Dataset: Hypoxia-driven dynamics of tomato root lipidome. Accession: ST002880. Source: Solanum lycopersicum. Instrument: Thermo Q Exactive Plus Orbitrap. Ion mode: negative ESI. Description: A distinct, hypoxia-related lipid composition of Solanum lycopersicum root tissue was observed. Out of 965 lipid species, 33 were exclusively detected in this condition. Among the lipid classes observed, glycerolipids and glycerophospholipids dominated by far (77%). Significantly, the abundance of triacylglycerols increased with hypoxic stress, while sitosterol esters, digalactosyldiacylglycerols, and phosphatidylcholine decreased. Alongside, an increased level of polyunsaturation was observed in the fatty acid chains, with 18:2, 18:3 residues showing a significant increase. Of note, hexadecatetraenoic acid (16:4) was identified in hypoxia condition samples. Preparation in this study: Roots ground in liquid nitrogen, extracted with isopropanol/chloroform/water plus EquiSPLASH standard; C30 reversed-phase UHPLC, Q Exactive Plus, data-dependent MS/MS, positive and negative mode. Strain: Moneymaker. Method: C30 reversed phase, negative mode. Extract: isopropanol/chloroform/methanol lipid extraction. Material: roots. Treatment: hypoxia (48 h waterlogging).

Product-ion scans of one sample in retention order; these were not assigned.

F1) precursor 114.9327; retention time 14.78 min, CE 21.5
114.9328 100
99.9245 65
68.9943 51
97.9298 10
71.0486 9
73.0584 4

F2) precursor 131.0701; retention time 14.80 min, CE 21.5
113.9249 100
87.0436 97
131.0699 71
85.0644 48
99.9244 29
113.0230 16
119.0893 16
77.9323 13

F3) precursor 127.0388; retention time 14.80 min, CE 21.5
71.1890 100
83.0487 75
127.0392 42
71.1806 31
114.5967 29
71.1845 28
110.5069 26
104.4041 25

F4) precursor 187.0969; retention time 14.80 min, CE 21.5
187.0969 100
125.0959 44
70.9025 6
159.8926 5
158.8923 4
143.8978 3
142.8972 3
169.0863 2
126.0987 2
167.0893 1

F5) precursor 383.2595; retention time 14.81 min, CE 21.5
383.2594 100
163.1122 2

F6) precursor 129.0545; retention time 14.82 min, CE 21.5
85.0281 100
101.0229 64
129.0546 63
107.1198 27
84.9837 26

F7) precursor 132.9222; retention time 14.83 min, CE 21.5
115.9194 100
132.9222 19
100.9321 6
116.9193 5

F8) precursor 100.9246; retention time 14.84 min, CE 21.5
100.9246 100
79.0211 4
70.8882 3
53.0371 3

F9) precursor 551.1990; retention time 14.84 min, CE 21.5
112.9842 100
70.8829 22
68.9942 11
182.1942 4
94.0725 4

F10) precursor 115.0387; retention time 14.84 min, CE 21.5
68.9886 100
99.9244 93
68.9941 38
97.9297 10
71.0488 4
91.9413 4
79.9025 3

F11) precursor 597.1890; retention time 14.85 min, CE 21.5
158.9747 100
115.9193 39
100.9322 19
112.9841 13
488.6564 8
574.0544 8
324.0497 7
264.9141 7
53.9402 6

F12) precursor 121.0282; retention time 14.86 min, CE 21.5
121.0283 100
94.0283 8
74.0564 3
101.0041 3
87.8886 2
